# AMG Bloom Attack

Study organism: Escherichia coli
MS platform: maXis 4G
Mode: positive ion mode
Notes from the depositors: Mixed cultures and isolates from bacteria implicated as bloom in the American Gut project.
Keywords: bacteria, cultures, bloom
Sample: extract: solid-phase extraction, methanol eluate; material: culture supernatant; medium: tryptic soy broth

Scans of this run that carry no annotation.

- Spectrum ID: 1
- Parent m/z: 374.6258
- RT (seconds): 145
      M/Z         I
   84.029         6
   84.066         7
  102.037         8
  104.035         9
  120.060         6
  129.080         7
  130.064         6
  147.088        15
  167.053        63
  168.056         6
  185.061        31
  215.049        12
  217.098        18
  226.117         8
  233.056        40
  234.059         4
  244.125       100
  245.105        13
$$$$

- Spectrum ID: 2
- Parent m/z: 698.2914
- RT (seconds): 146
      M/Z         I
  143.093        12
  171.084        13
  183.118        69
  184.121         9
  211.109        52
  215.102        14
  217.082        67
  268.121        15
  294.132        13
  312.139        60
  313.139         8
  318.113        29
  381.187         9
  482.216        78
  483.221        19
  528.214       100
  529.218        26
  698.292        42
$$$$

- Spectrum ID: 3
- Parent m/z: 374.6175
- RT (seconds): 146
      M/Z         I
   84.028         7
   84.064         7
  102.035         8
  104.033         9
  120.058         6
  129.077         6
  130.061         5
  147.085        13
  167.049        67
  168.053         6
  185.057        32
  215.044        11
  217.092        18
  226.112         8
  233.051        40
  234.053         4
  244.119       100
  245.102        13
$$$$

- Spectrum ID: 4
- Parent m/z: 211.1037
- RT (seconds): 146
      M/Z         I
   86.080        14
   87.082         1
   98.041         6
  113.047         1
  114.069         3
  137.047         1
  138.101         7
  139.103         1
  153.036         2
  154.044        12
  155.047         1
  155.124         4
  166.094         1
  183.114        10
  184.117         1
  194.082         1
  211.104       100
$$$$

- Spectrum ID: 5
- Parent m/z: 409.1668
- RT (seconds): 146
      M/Z         I
   83.044        19
   86.079        23
  139.096        71
  140.099         6
  153.072        31
  167.086        40
  169.101        18
  181.062         6
  195.076       100
  196.078        13
  197.091        27
  199.141        14
  215.098        94
  216.084         9
  216.099         8
  227.134         6
  244.083        18
  298.119        41
$$$$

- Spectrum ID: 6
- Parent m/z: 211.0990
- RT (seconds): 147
      M/Z         I
   86.078        12
   87.081         1
   98.038         3
  114.067         1
  138.097         3
  153.033         1
  154.041         5
  155.047         1
  155.120         2
  183.111         9
  184.115         1
  211.099       100
$$$$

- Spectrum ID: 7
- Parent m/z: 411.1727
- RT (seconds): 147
      M/Z         I
   83.043         7
   86.077         8
  112.088         6
  116.046         5
  139.093        29
  153.070        25
  167.082        19
  169.097        17
  181.060         7
  195.071        36
  196.073         5
  197.087        30
  215.093       100
  216.096         7
  298.112        52
  299.116         7
  365.176         6
  411.173        25
$$$$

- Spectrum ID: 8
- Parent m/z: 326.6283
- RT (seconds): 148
      M/Z         I
   84.024         7
   86.076        37
  130.019        15
  147.041        22
  169.093        24
  185.121        43
  186.125         5
  191.102         4
  197.082        17
  213.110        20
  227.049        16
  244.072       100
  245.074         9
  310.139        13
$$$$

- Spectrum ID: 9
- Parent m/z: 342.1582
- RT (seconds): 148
      M/Z         I
   86.076        12
  183.106         7
  211.094         8
  229.101       100
  230.104        11
  342.159        20
$$$$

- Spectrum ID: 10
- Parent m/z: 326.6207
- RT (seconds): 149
      M/Z         I
   84.022         6
   86.074        34
  130.016        15
  147.038        22
  169.090        23
  185.117        41
  186.119         4
  191.098         5
  197.078        15
  213.105        17
  227.044        16
  244.066       100
  245.069         9
  310.133        14
$$$$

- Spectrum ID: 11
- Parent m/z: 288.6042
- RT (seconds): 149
      M/Z         I
   86.074        25
  110.042       100
  111.044         6
  116.040        72
  178.088        26
  223.097        38
  224.101         4
  251.085        46
  252.088         5
$$$$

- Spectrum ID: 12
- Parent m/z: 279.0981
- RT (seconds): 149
      M/Z         I
   84.021         4
   86.073        90
  120.049       100
  121.052         9
  166.044        15
  279.098        12
$$$$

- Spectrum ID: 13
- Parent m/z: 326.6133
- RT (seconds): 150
      M/Z         I
   84.020         9
   86.071        40
  115.054         4
  128.071        14
  130.013        19
  147.034        29
  169.086        24
  185.113        48
  197.074        17
  213.100        17
  227.040        18
  244.060       100
  245.063        11
  310.125        15
$$$$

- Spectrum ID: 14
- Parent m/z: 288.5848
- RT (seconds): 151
      M/Z         I
   86.068        30
  110.035       100
  111.037         6
  116.032        86
  117.035         5
  161.056         5
  178.075        21
  223.083        42
  224.085         5
  251.069        57
  252.071         9
$$$$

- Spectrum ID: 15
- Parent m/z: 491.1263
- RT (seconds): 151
      M/Z         I
  136.031        32
  229.080       100
  230.083        14
  235.068        12
  263.053         6
$$$$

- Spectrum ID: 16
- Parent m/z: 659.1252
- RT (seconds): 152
      M/Z         I
  120.041         5
  143.071         4
  169.042         5
  171.057         6
  217.062        22
  245.034       100
  246.036        11
  268.078         9
  387.113         8
  415.099        14
  489.075        57
  490.078        15
  659.125        24
$$$$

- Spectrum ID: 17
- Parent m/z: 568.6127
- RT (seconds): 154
      M/Z         I
   86.062         6
  115.041         4
  129.051        10
  198.045         8
  213.003         8
  226.029        23
  230.023       100
  231.025        11
  339.068         7
  468.061         6
$$$$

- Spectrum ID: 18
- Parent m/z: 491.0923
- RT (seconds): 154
      M/Z         I
  136.022        28
  229.064       100
  230.067        13
  235.051        10
  263.035         7
  344.047         4
$$$$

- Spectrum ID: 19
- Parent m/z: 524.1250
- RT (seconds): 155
      M/Z         I
   86.060        11
  116.022        25
  169.063        65
  170.064         7
  185.088        22
  197.046       100
  198.048         8
  213.071        21
  215.049         9
  310.083        38
  311.085         7
  312.061        99
  313.065        15
  326.070         6
  381.128        10
  409.111        26
  410.112         7
  425.099         6
$$$$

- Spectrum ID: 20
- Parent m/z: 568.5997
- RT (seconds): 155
      M/Z         I
   84.045         5
   86.059         8
  129.048         9
  133.005         4
  186.046         4
  198.040         8
  212.998         9
  226.024        23
  230.017       100
  231.018        10
  339.060         7
  468.051         6
$$$$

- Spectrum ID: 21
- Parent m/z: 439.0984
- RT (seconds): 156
      M/Z         I
   86.058        40
   98.016         7
  116.019        23
  183.068        59
  184.071         6
  211.051       100
  212.054        11
  229.054        38
  324.085        55
  325.089         9
  326.064        37
  327.068         5
  439.098        75
$$$$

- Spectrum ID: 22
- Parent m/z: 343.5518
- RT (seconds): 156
      M/Z         I
   86.058        21
  112.036        23
  116.019        15
  120.027        15
  127.029        15
  142.035        34
  155.013        18
  156.027        13
  157.040        10
  169.034        29
  183.067        10
  186.051        17
  197.015         9
  214.036        47
  217.038         9
  229.053       100
  230.057        16
  311.049         9
$$$$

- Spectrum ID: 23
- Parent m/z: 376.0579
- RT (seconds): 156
      M/Z         I
   86.058         7
  120.027        37
  217.039        20
  229.054       100
  230.056         9
  245.020        18
  376.057        32
$$$$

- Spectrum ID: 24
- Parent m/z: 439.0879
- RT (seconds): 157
      M/Z         I
   86.056        29
  116.016        17
  183.064        45
  184.067         5
  211.046       100
  212.049        10
  229.048        37
  324.078        56
  325.081        10
  326.056        36
  327.059         5
  439.088        69
$$$$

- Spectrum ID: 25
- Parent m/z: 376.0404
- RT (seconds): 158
      M/Z         I
   86.054        13
  116.015         4
  120.022        39
  136.008         5
  169.052         4
  185.074         8
  213.053         5
  217.028        19
  229.043       100
  230.045         9
  245.008        16
  376.039        25
$$$$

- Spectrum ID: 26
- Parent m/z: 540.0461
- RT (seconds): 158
      M/Z         I
   86.054        19
  141.034         8
  155.042        14
  183.023         8
  183.060        11
  195.017         5
  200.042        57
  201.041         6
  211.042        10
  215.035       100
  216.036        12
  228.023        16
  294.039         7
  308.047         8
  316.033         8
  409.048         6
  418.038         5
  537.044         6
$$$$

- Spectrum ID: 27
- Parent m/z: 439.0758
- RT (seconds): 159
      M/Z         I
   86.053        49
   98.012         6
  116.013        27
  125.992         6
  155.005         5
  183.059        56
  184.060         5
  211.040       100
  212.041        11
  213.054         7
  229.041        49
  296.087         5
  324.068        58
  325.074         8
  326.048        46
  327.050         8
  342.072         7
  439.077        72
$$$$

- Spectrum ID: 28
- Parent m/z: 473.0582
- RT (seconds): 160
      M/Z         I
  120.024         5
  217.033        16
  229.049       100
  230.052        11
  245.016        11
  376.050         7
  473.057         7
$$$$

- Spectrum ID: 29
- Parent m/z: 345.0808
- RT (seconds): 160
      M/Z         I
   86.061        20
  110.026       100
  111.028         5
  116.023        29
  138.008         7
  165.993         9
  178.061        30
  183.073         7
  217.061         5
  223.064        53
  229.061        56
  230.064         6
  234.029         4
  251.048        74
  252.051         9
$$$$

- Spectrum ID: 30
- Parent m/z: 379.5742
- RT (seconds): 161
      M/Z         I
   84.015        17
   86.066        15
  102.019        65
  118.044       100
  120.038        40
  141.053        16
  143.066        49
  169.074        14
  171.052        38
  183.050        16
  199.037        36
  217.057        76
  227.022        63
  229.034        33
  245.042        60
  268.072        55
  326.057        16
  344.061        78
$$$$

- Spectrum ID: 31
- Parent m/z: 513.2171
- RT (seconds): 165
      M/Z         I
   84.032         5
   86.084         5
  101.057         5
  120.064        15
  126.037         6
  171.126        30
  195.085         6
  199.117        15
  217.104        13
  227.071         9
  245.080       100
  246.083        11
  292.125         5
  342.134        10
  455.204        12
  472.228         4
$$$$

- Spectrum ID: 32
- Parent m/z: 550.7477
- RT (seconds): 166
      M/Z         I
   86.089         5
  116.060         5
  120.070         8
  133.050         6
  136.064        28
  155.068        25
  183.134        13
  213.070        11
  217.116        14
  230.095       100
  231.096        11
  235.125        16
  240.151         5
  245.108        13
  252.114         6
  263.117        10
  337.197        13
  365.189        19
$$$$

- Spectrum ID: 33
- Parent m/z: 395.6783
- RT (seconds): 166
      M/Z         I
   86.088        61
   91.047        25
  116.062        42
  120.069        54
  136.065        72
  137.063        23
  145.064        34
  155.069        28
  217.079        26
  217.118        42
  229.136       100
  233.107        20
  239.107        27
  245.108        32
  261.103        28
  302.123        27
  318.119        36
  350.189        21
$$$$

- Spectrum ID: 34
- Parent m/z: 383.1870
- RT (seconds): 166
      M/Z         I
   84.036         7
   86.089        24
  110.061         9
  116.060       100
  117.064         6
  119.050         8
  120.070        10
  132.068         6
  134.059        11
  136.061         6
  136.076        10
  238.115         6
  247.136         6
  255.137        27
  275.131        12
  299.127        24
  300.129         8
  323.190         9
$$$$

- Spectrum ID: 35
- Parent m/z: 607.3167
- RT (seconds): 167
      M/Z         I
   86.093         7
  120.077         6
  127.082         6
  136.072        27
  155.076        18
  183.144        14
  185.159        12
  213.081         7
  213.153        10
  217.126        14
  230.107       100
  231.110        10
  245.121         9
  252.128         6
  337.215         8
  365.207        11
  376.214         6
  594.311         7
$$$$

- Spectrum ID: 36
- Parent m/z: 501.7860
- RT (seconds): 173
      M/Z         I
   86.095        35
  120.080        25
  127.087        11
  136.075        56
  155.080        30
  183.148        10
  185.164        42
  186.168         8
  213.159        46
  217.133        24
  229.155       100
  230.154        11
  245.128        27
  261.123         8
  286.176        18
  383.228        47
  384.232        10
  399.200        30
$$$$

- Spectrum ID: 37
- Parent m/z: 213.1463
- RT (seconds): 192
      M/Z         I
   86.097        14
   93.044         7
  114.092         3
  128.058         6
  129.099         9
  133.969         8
  141.065         5
  143.992         4
  144.066         8
  157.086         4
  158.921         6
  183.148         4
  211.125         4
  213.145       100
$$$$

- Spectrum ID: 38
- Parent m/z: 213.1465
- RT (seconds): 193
      M/Z         I
   83.084         9
   86.095        11
   86.962         7
   90.901         5
  121.106        11
  134.081         5
  149.938         4
  169.976         7
  170.092         5
  184.101         6
  184.169         6
  213.145       100
$$$$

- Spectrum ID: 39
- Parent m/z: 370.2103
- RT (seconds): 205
      M/Z         I
   86.094        14
  160.052         7
  178.060        47
  183.150        24
  184.154         7
  206.053        22
  211.141        14
  217.071         7
  229.153        79
  242.140         8
  255.124         6
  273.134       100
  274.134         4
  301.129        68
  302.131        15
$$$$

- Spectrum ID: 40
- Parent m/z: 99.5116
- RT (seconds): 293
      M/Z         I
   74.973        19
   88.006        19
   90.958         8
   96.008        79
   97.007       100
   97.026        59
$$$$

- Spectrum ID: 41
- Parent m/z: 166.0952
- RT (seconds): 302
      M/Z         I
   83.058        10
   84.957        10
  107.044         8
  110.961         6
  120.079        28
  124.065         6
  124.086        46
  125.087         7
  133.013        10
  139.004        10
  143.996         7
  149.081         5
  166.097       100
$$$$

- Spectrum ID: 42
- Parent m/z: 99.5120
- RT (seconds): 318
      M/Z         I
   87.003         6
   88.004        11
   88.023        29
   88.997        12
   96.012        20
   97.009       100
   98.009        34
$$$$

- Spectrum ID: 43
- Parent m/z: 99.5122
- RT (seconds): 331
      M/Z         I
   88.003        42
   93.001        16
   93.945        15
   97.010       100
$$$$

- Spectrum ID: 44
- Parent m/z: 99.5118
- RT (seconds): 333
      M/Z         I
   78.998        11
   88.003        59
   93.002         9
   96.008         9
   97.010       100
   97.030        23
   98.007        29
$$$$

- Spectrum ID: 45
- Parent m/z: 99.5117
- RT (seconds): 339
      M/Z         I
   88.006        31
   88.031        10
   96.011        11
   97.009       100
   97.033        11
   98.006        10
$$$$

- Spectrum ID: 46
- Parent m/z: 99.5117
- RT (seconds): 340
      M/Z         I
   74.933         9
   84.000         9
   88.004        43
   89.000        18
   97.009       100
   97.986         7
   98.004        21
$$$$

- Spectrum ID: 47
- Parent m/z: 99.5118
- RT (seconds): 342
      M/Z         I
   74.939        26
   88.000        44
   97.008       100
   97.030        23
   98.007        38
$$$$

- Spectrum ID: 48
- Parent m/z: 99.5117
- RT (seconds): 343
      M/Z         I
   88.004        18
   89.001         9
   92.998         8
   97.008       100
   98.003        21
$$$$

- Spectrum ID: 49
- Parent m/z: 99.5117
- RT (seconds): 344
      M/Z         I
   78.999        19
   88.003        20
   97.009       100
   97.028        27
   98.008         8
$$$$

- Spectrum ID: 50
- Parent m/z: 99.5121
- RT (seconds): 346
      M/Z         I
   78.997         8
   88.026        10
   97.010       100
   97.030        22
$$$$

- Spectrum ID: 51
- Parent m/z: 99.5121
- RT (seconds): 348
      M/Z         I
   74.935         6
   79.019         8
   88.004        23
   89.002        28
   92.999        13
   97.009       100
   98.007        11
$$$$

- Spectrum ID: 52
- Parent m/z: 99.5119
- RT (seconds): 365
      M/Z         I
   74.937         6
   78.998        10
   88.004        19
   97.010       100
   98.002         7
$$$$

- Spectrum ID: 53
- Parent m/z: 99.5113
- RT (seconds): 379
      M/Z         I
   74.937         7
   88.005        20
   88.023        17
   89.947         6
   96.925         9
   97.009       100
   98.004        24
$$$$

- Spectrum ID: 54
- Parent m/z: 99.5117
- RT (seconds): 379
      M/Z         I
   81.017         6
   88.001        22
   97.009       100
   98.006        25
$$$$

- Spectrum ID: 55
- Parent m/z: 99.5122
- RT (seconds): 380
      M/Z         I
   74.939         9
   88.005        17
   89.000        10
   97.010       100
$$$$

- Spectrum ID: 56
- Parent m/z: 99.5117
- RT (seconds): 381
      M/Z         I
   79.001         6
   88.000        13
   88.024        13
   93.002         8
   96.013         5
   97.008       100
   98.006        11
$$$$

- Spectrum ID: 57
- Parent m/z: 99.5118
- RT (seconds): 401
      M/Z         I
   88.004        32
   92.946         5
   96.009         7
   97.009       100
   97.999        15
$$$$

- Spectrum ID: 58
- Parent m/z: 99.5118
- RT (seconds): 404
      M/Z         I
   88.004        93
   97.008       100
   97.030        10
   98.009        19
$$$$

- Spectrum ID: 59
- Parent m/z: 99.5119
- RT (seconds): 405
      M/Z         I
   79.000        10
   83.998         8
   88.002        19
   97.008       100
   98.008        30
$$$$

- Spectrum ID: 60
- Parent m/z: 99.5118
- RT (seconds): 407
      M/Z         I
   74.938         6
   78.998         9
   88.005       100
   89.002         7
   97.008        99
   97.973         5
$$$$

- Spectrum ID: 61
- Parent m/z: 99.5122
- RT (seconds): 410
      M/Z         I
   88.006        24
   97.009       100
   98.007        12
$$$$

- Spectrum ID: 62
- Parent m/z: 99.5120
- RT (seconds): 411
      M/Z         I
   75.944         7
   88.003        50
   92.948         7
   92.999         7
   97.010       100
   98.011        16
$$$$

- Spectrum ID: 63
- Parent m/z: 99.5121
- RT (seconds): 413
      M/Z         I
   78.998         7
   88.004        25
   89.013        11
   97.008       100
   98.006        16
$$$$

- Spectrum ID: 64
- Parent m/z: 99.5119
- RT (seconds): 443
      M/Z         I
   75.946        10
   79.000        14
   79.996        17
   88.005        45
   97.009       100
$$$$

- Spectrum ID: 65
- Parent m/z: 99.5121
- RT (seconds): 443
      M/Z         I
   88.004        22
   89.003        24
   97.009       100
   97.109        14
   98.002        14
$$$$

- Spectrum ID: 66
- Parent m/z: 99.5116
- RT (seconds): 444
      M/Z         I
   74.938         7
   88.004        40
   88.027        11
   97.009       100
   98.011        31
$$$$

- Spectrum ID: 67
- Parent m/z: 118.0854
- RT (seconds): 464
      M/Z         I
   76.932        17
   93.932         7
  105.020         9
  118.084       100
$$$$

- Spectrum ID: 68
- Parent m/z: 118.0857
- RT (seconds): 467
      M/Z         I
  112.953        11
  114.977         4
  118.084       100
$$$$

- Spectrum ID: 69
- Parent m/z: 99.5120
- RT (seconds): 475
      M/Z         I
   88.000        10
   88.997        14
   93.955        13
   97.010       100
$$$$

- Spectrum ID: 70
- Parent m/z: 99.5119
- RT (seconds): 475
      M/Z         I
   88.005        45
   97.009       100
$$$$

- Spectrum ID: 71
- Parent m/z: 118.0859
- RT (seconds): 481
      M/Z         I
   76.931         3
   94.940        15
  118.084       100
$$$$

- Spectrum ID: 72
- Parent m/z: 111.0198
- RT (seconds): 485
      M/Z         I
   88.005        34
   89.124         5
   90.005         5
   97.009       100
   98.005         4
  106.015        74
  109.019         8
$$$$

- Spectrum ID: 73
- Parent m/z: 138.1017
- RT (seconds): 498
      M/Z         I
   97.079        15
  107.064        15
  109.072        14
  116.969         6
  120.052        10
  123.010        15
  138.099       100
$$$$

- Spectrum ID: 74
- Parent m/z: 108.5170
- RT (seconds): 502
      M/Z         I
   98.012        81
  106.023       100
$$$$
